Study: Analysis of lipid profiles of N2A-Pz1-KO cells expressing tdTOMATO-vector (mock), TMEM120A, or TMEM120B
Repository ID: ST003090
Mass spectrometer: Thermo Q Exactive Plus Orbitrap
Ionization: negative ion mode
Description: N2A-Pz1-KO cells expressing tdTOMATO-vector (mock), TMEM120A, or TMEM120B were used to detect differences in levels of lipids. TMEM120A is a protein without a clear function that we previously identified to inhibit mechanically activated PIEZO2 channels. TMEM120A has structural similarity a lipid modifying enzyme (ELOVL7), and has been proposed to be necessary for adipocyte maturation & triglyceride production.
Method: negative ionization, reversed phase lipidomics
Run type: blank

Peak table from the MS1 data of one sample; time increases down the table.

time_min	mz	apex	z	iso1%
13.57	421.3297	4.5e4	-	-
13.57	475.3767	2.2e4	-	-
13.57	445.3512	1.9e4	-	-
13.58	286.0389	6.4e4	-	-
13.58	451.2992	2.5e4	-	-
13.58	457.4068	1.8e4	-	-
13.59	513.4885	5.3e4	1	44
13.59	444.9846	4.2e4	-	-
13.59	727.5291	2.2e4	-	-
13.59	435.3147	1.9e4	-	-
13.59	483.3307	1.9e4	-	-
13.60	816.5776	2.5e4	-	-
13.60	477.3923	3.6e4	-	-
13.62	489.3926	5.4e4	1	38
13.62	515.4291	4.3e4	-	-
13.63	513.4136	3.1e4	-	-
13.63	440.3825	2.0e4	-	-
13.65	471.4224	4.1e4	-	-
13.65	472.0036	3.7e4	-	-
13.65	211.0588	2.7e4	-	-
13.65	573.4112	2.5e4	-	-
13.65	792.5779	2.5e4	-	-
13.65	387.0036	2.1e4	-	-
13.66	390.0005	6.9e4	-	-
13.66	239.1288	4.8e4	-	-
13.66	203.9409	2.0e4	-	-
13.66	227.0610	1.7e4	-	-
13.66	514.4327	2.1e4	-	-
13.66	241.9787	1.9e4	-	-
13.66	231.9784	1.7e4	-	-
13.67	491.4078	6.8e4	1	42
13.67	239.0955	2.7e4	-	-
13.67	700.4826	2.0e4	-	-
13.67	394.9757	1.8e4	-	-
13.68	282.9756	3.5e4	-	-
13.68	403.2640	1.9e4	-	-
13.71	818.5934	6.2e4	-	-
13.71	316.0745	2.2e4	-	-
13.73	580.3960	1.8e4	-	-
13.73	219.0303	2.4e4	-	-
13.74	453.3947	7.4e4	-	-
13.74	965.1996	1.8e4	-	-
13.74	498.1704	1.8e4	-	-
13.75	257.2398	4.9e4	-	-
13.75	819.5966	3.1e4	-	-
13.76	411.3841	4.0e4	-	-
13.77	447.9591	1.8e4	-	-
13.78	526.9875	1.8e4	-	-
13.79	354.3455	7.5e4	-	-
13.79	286.0389	6.1e4	-	-
13.79	368.0419	5.1e4	-	-
13.79	257.2398	5.3e4	-	-
13.79	429.0519	4.4e4	-	-
13.79	266.9628	2.0e4	-	-
13.79	716.5242	1.9e4	-	-
13.79	245.9836	1.8e4	-	-
13.80	435.3455	2.8e4	-	-
13.80	454.3980	2.4e4	-	-
13.80	279.1634	1.9e4	-	-
13.81	324.1791	2.2e4	-	-
13.81	223.0065	1.7e4	-	-
13.82	593.0601	2.5e4	-	-
13.82	224.0317	1.8e4	-	-
13.83	212.9473	2.7e4	-	-
13.83	415.3597	1.7e4	-	-
13.83	359.1837	1.7e4	-	-
13.84	239.0954	2.4e4	-	-
13.85	489.1901	2.6e4	-	-
13.86	533.4207	3.0e4	-	-
13.86	424.4238	6.5e4	-	-
13.86	505.4235	2.1e4	-	-
13.86	466.3105	1.8e4	-	-
13.86	742.5395	1.7e4	-	-
13.87	319.2459	1.8e4	-	-
13.88	474.4031	5.9e4	1	15
13.88	213.0147	2.0e4	-	-
13.90	286.0389	6.0e4	-	-
13.90	200.8589	6.0e4	-	-
13.90	696.5075	2.4e4	-	-
13.92	695.5046	5.4e4	-	-
13.92	489.3854	4.0e4	-	-
13.92	572.5006	2.3e4	-	-
13.92	657.5572	1.8e4	-	-
13.93	550.3743	7.2e4	-	-
13.94	416.0218	2.9e4	-	-
13.94	523.3555	2.2e4	-	-
13.94	766.5413	1.9e4	-	-
13.95	571.4973	6.0e4	-	-
13.95	844.6110	3.6e4	-	-
13.95	667.4718	2.9e4	1	42
13.95	597.5479	2.6e4	-	-
13.95	573.4942	2.3e4	-	-
13.96	551.3777	2.4e4	-	-
13.96	216.8803	1.9e4	-	-
13.97	647.3617	2.6e4	-	-
13.97	229.1444	1.7e4	-	-
13.97	243.1600	1.7e4	-	-
13.98	667.5148	2.9e4	-	-
13.98	468.4137	1.9e4	-	-
13.98	363.2515	1.7e4	-	-
13.98	621.4736	2.5e4	-	-
14.00	804.6141	2.9e4	1	57
14.01	421.4049	4.2e4	-	-
14.01	394.9757	2.0e4	-	-
14.01	215.1652	1.8e4	-	-
14.02	257.2398	5.7e4	-	-
14.02	507.0001	2.8e4	-	-
14.03	606.4815	5.3e4	1	31
14.04	286.0389	5.7e4	-	-
14.04	313.1914	1.9e4	-	-
14.05	467.4103	4.9e4	-	-
14.05	429.0538	5.7e4	-	-
14.05	541.5196	4.2e4	-	-
14.05	473.3824	1.9e4	-	-
14.05	608.4525	1.9e4	-	-
14.06	449.3611	7.5e4	1	31
14.06	555.3843	4.3e4	-	-
14.07	531.3638	2.2e4	-	-
14.07	509.4571	1.8e4	-	-
14.08	463.3459	1.8e4	-	-
14.09	647.5730	2.9e4	-	-
14.09	241.0631	1.7e4	-	-
14.10	610.9037	2.4e4	-	-
14.10	289.9926	2.0e4	-	-
14.10	451.4435	2.0e4	-	-
14.10	569.5150	1.9e4	-	-
14.10	542.5229	1.8e4	-	-
14.11	429.3756	4.0e4	-	-
14.11	556.3876	1.8e4	-	-
14.11	348.2754	1.8e4	-	-
14.11	846.6266	3.5e4	1	66
14.11	301.1655	1.8e4	-	-
14.11	745.5588	1.7e4	-	-
14.12	604.4577	2.0e4	-	-
14.12	430.0570	1.7e4	-	-
14.13	286.0390	5.6e4	-	-
14.14	519.4390	3.2e4	-	-
14.15	579.3935	6.6e4	1	35
14.16	557.4765	2.5e4	-	-
14.16	285.2070	2.0e4	-	-
14.17	533.4546	5.4e4	-	-
14.17	239.1289	5.0e4	-	-
14.17	744.5552	4.0e4	-	-
14.17	356.2804	3.6e4	-	-
14.17	238.9688	2.1e4	-	-
14.17	319.2458	1.8e4	-	-
14.18	531.4390	2.9e4	-	-
14.18	681.5322	3.1e4	1	39
14.18	513.4690	3.1e4	-	-
14.19	384.9970	3.5e4	-	-
14.19	621.9222	2.2e4	-	-
14.20	286.0389	6.1e4	-	-
14.20	235.9791	1.8e4	-	-
14.21	463.3765	3.4e4	-	-
14.22	340.9400	1.9e4	-	-
14.22	534.4580	1.9e4	-	-
14.22	402.9905	1.7e4	-	-
14.23	424.9972	5.3e4	-	-
14.23	426.9943	2.6e4	-	-
14.23	338.9370	2.3e4	-	-
14.23	627.9117	1.9e4	-	-
14.23	341.2695	1.7e4	-	-
14.24	429.0539	5.8e4	-	-
14.24	873.6449	2.6e4	-	-
14.24	392.9750	1.7e4	-	-
14.24	429.1539	2.2e4	-	-
14.25	443.3910	2.2e4	-	-
14.25	547.4701	1.9e4	-	-
14.26	230.8694	2.0e4	-	-
14.28	466.4707	7.5e4	-	-
14.28	257.2398	6.3e4	-	-
14.29	599.5284	7.0e4	-	-
14.29	723.5355	5.3e4	-	-
14.29	229.1808	2.2e4	-	-
14.30	695.5046	3.1e4	1	51
14.30	621.4887	2.6e4	1	47
14.30	601.5251	2.2e4	-	-
14.30	383.3164	2.1e4	-	-
14.31	511.0571	4.7e4	-	-
14.31	872.6414	3.6e4	-	-
14.31	600.5317	3.1e4	-	-
14.31	724.5383	2.3e4	-	-
14.31	340.3299	1.7e4	-	-
14.32	685.5897	2.9e4	-	-
14.32	309.1736	1.8e4	-	-
14.32	212.9108	1.7e4	-	-
14.33	286.0389	6.5e4	-	-
14.35	408.1906	1.9e4	-	-
14.36	695.5476	4.6e4	1	46
14.36	365.1756	2.1e4	-	-
14.37	709.5632	3.3e4	-	-
14.37	213.1132	2.0e4	-	-
14.37	387.0036	1.9e4	-	-
14.37	534.0188	1.9e4	-	-
14.38	607.9059	1.8e4	-	-
14.40	429.0535	4.9e4	-	-
14.41	286.0389	5.6e4	-	-
14.41	299.0438	1.9e4	-	-
14.42	235.9791	1.9e4	-	-
14.42	537.4882	1.7e4	-	-
14.43	873.6445	1.8e4	-	-
14.43	429.0527	5.5e4	-	-
14.43	495.4414	3.9e4	-	-
14.44	242.0560	2.2e4	-	-
14.44	621.9222	2.1e4	-	-
14.44	724.5821	1.9e4	-	-
14.45	519.1487	2.8e4	-	-
14.45	487.0126	1.9e4	-	-
14.45	514.0315	1.7e4	-	-
14.46	457.4066	2.7e4	-	-
14.46	404.9844	2.4e4	-	-
14.46	279.1270	2.1e4	-	-
14.46	316.0785	2.0e4	-	-
14.47	477.3922	3.8e4	1	50
14.47	359.1837	1.7e4	-	-
14.48	286.0390	5.7e4	-	-
14.48	464.4551	2.0e4	-	-
14.48	559.4708	1.9e4	-	-
14.49	583.5667	3.5e4	-	-
14.49	627.5204	2.1e4	-	-
14.50	737.5941	6.3e4	1	48
14.50	611.5620	1.9e4	-	-
14.50	215.1651	1.9e4	-	-
14.51	429.0534	6.0e4	-	-
14.51	723.5787	2.9e4	-	-
14.51	561.4863	2.8e4	-	-
14.52	463.4517	5.4e4	-	-
14.52	584.5701	1.7e4	-	-
14.53	343.9974	1.8e4	-	-
14.54	597.5823	6.8e4	1	47
14.54	256.9341	1.9e4	-	-
14.54	207.0123	1.9e4	-	-
14.55	573.4860	3.3e4	-	-
14.55	509.4571	2.5e4	-	-
14.55	466.3104	1.9e4	-	-
14.55	239.2016	1.7e4	-	-
14.56	397.1583	2.0e4	-	-
14.56	575.5019	4.8e4	-	-
14.56	469.2026	2.0e4	-	-
14.56	509.9745	1.9e4	-	-
14.56	341.2695	1.9e4	-	-
14.57	529.4748	2.7e4	-	-
14.57	489.8979	1.8e4	-	-
14.58	411.3477	2.5e4	-	-
14.58	433.0447	1.7e4	-	-
14.59	201.8590	1.8e4	-	-
14.59	655.9427	1.8e4	-	-
14.60	495.5051	5.0e4	-	-
14.61	637.5171	1.7e4	-	-
14.62	296.9912	1.9e4	-	-
14.62	239.0956	3.5e4	-	-
14.62	627.5599	2.8e4	-	-
14.62	576.5051	2.4e4	-	-
14.62	677.5528	2.3e4	-	-
14.62	402.9904	2.0e4	-	-
14.62	257.0515	1.9e4	-	-
14.63	654.5786	5.2e4	-	-
14.63	316.0745	3.2e4	-	-
14.63	751.5689	1.8e4	-	-
14.64	410.4081	5.6e4	-	-
14.64	537.4880	2.2e4	-	-
14.64	514.0315	2.0e4	-	-
14.64	430.0570	1.9e4	-	-
14.65	652.6076	6.5e4	-	-
14.65	315.0816	3.1e4	-	-
14.65	213.0768	1.7e4	-	-
14.66	227.0925	2.3e4	-	-
14.66	545.3297	1.8e4	-	-
14.67	400.9526	2.3e4	-	-
14.68	225.0619	7.2e4	-	-
14.68	255.8220	2.2e4	-	-
14.68	319.2458	2.0e4	-	-
14.68	347.8605	1.9e4	-	-
14.68	447.9592	1.7e4	-	-
14.69	279.1634	3.4e4	-	-
14.69	244.9531	3.0e4	-	-
14.69	275.0399	2.2e4	-	-
14.69	788.9770	2.1e4	-	-
14.69	313.1914	2.0e4	-	-
14.69	411.3477	2.0e4	-	-
14.69	446.9690	1.9e4	-	-
14.69	699.4791	1.9e4	-	-
14.69	651.9121	1.8e4	-	-
14.70	429.0539	6.2e4	-	-
14.70	389.2695	1.9e4	-	-
14.70	665.3543	1.8e4	-	-
14.70	229.9694	1.7e4	-	-
14.71	224.0316	2.8e4	-	-
14.71	493.8660	2.2e4	-	-
14.71	563.2576	2.1e4	-	-
14.71	239.0925	2.0e4	-	-
14.71	206.9423	2.0e4	-	-
14.72	655.5823	2.5e4	-	-
14.72	622.4771	2.0e4	-	-
14.72	596.5448	1.9e4	-	-
14.72	212.9108	1.8e4	-	-
14.73	450.2447	3.1e4	-	-
14.73	290.0291	2.9e4	-	-
14.73	269.1007	2.2e4	-	-
14.74	609.9019	6.5e4	-	-
14.74	421.4049	2.0e4	-	-
14.74	751.6117	2.0e4	-	-
14.74	327.2539	1.8e4	-	-
14.75	239.1288	5.7e4	-	-
14.75	621.4736	3.5e4	-	-
14.75	227.1289	2.1e4	-	-
14.75	549.8797	1.9e4	-	-
14.75	321.2102	1.8e4	-	-
14.75	450.0449	1.9e4	-	-
14.75	241.0632	1.8e4	-	-
14.75	323.2201	1.8e4	-	-
14.75	350.0254	1.8e4	-	-
14.76	216.9340	5.5e4	-	-
14.76	589.5174	2.0e4	-	-
14.76	340.9340	2.0e4	-	-
14.77	566.4424	3.8e4	-	-
14.77	234.1580	2.2e4	-	-
14.77	218.9580	2.1e4	-	-
14.78	655.5514	6.2e4	-	-
14.78	229.1807	2.0e4	-	-
14.78	295.2276	1.7e4	-	-
14.79	765.6271	5.3e4	1	50
14.79	230.8693	2.5e4	-	-
14.79	211.0644	2.2e4	-	-
14.79	611.5985	1.9e4	-	-
14.79	723.5785	1.9e4	-	-
14.79	435.0259	1.9e4	-	-
14.80	373.2745	2.1e4	-	-
14.80	363.2514	1.7e4	-	-
14.81	239.0955	4.4e4	-	-
14.81	449.4360	3.9e4	-	-
14.81	340.2102	2.2e4	-	-
14.81	269.1757	2.0e4	-	-
14.81	225.0251	5.3e4	-	-
14.81	505.4985	4.6e4	-	-
14.81	505.4233	2.2e4	-	-
14.81	565.5198	1.9e4	-	-
14.81	279.1271	1.7e4	-	-
14.82	412.2854	7.0e4	1	34
14.82	567.4361	3.7e4	-	-
14.82	656.5548	3.0e4	-	-
14.82	242.9798	1.7e4	-	-
14.83	453.3947	2.2e4	-	-
14.83	348.2753	1.8e4	-	-
14.83	313.1914	1.8e4	-	-
14.83	426.9941	1.8e4	-	-
14.83	473.2823	1.7e4	-	-
14.84	444.9725	3.3e4	-	-
14.84	523.5365	2.8e4	-	-
14.84	320.9466	2.5e4	-	-
14.84	207.0123	1.9e4	-	-
14.85	224.0279	6.9e4	-	-
14.85	201.1496	2.4e4	-	-
14.85	699.4792	2.3e4	-	-
14.85	705.9210	2.0e4	-	-
14.85	428.2861	1.7e4	-	-
14.86	625.6138	5.4e4	-	-
14.86	609.4500	3.1e4	-	-
14.86	213.1132	2.1e4	-	-
14.87	269.0881	3.3e4	-	-
14.87	439.3790	2.8e4	-	-
14.87	230.8693	2.1e4	-	-
14.87	551.5036	1.9e4	-	-
14.88	519.1487	2.4e4	-	-
14.88	506.5019	2.1e4	-	-
14.88	605.9070	1.9e4	-	-
14.88	261.0025	1.9e4	-	-
14.88	264.8801	1.9e4	-	-
14.88	537.5518	4.8e4	-	-
14.88	617.5491	4.7e4	-	-
14.88	626.6173	2.3e4	-	-
14.88	213.0768	1.8e4	-	-
14.89	215.9217	6.5e4	-	-
14.89	520.5175	5.7e4	-	-
14.89	615.5335	2.7e4	-	-
14.89	275.0399	2.3e4	-	-
14.89	213.0381	2.0e4	-	-
14.90	653.6091	3.0e4	1	50
14.90	603.5328	2.9e4	-	-
14.90	510.9881	2.1e4	-	-
14.90	430.3403	2.0e4	-	-
14.90	283.1551	1.8e4	-	-
14.91	571.5223	2.6e4	-	-
14.91	433.0446	2.1e4	-	-
14.91	618.5526	1.9e4	-	-
14.92	496.9725	2.7e4	-	-
14.92	361.2572	1.8e4	-	-
14.92	726.6623	1.8e4	-	-
14.92	257.1393	1.7e4	-	-
14.93	640.6331	3.7e4	-	-
14.93	218.9311	2.2e4	-	-
14.93	598.5412	2.2e4	-	-
14.93	347.2771	2.2e4	-	-
14.94	639.5933	2.0e4	-	-
14.94	242.0560	1.8e4	-	-
14.94	289.9980	2.7e4	-	-
14.95	505.0508	3.0e4	-	-
14.95	299.0438	2.7e4	-	-
14.95	580.3956	1.9e4	-	-
14.95	243.1965	1.9e4	-	-
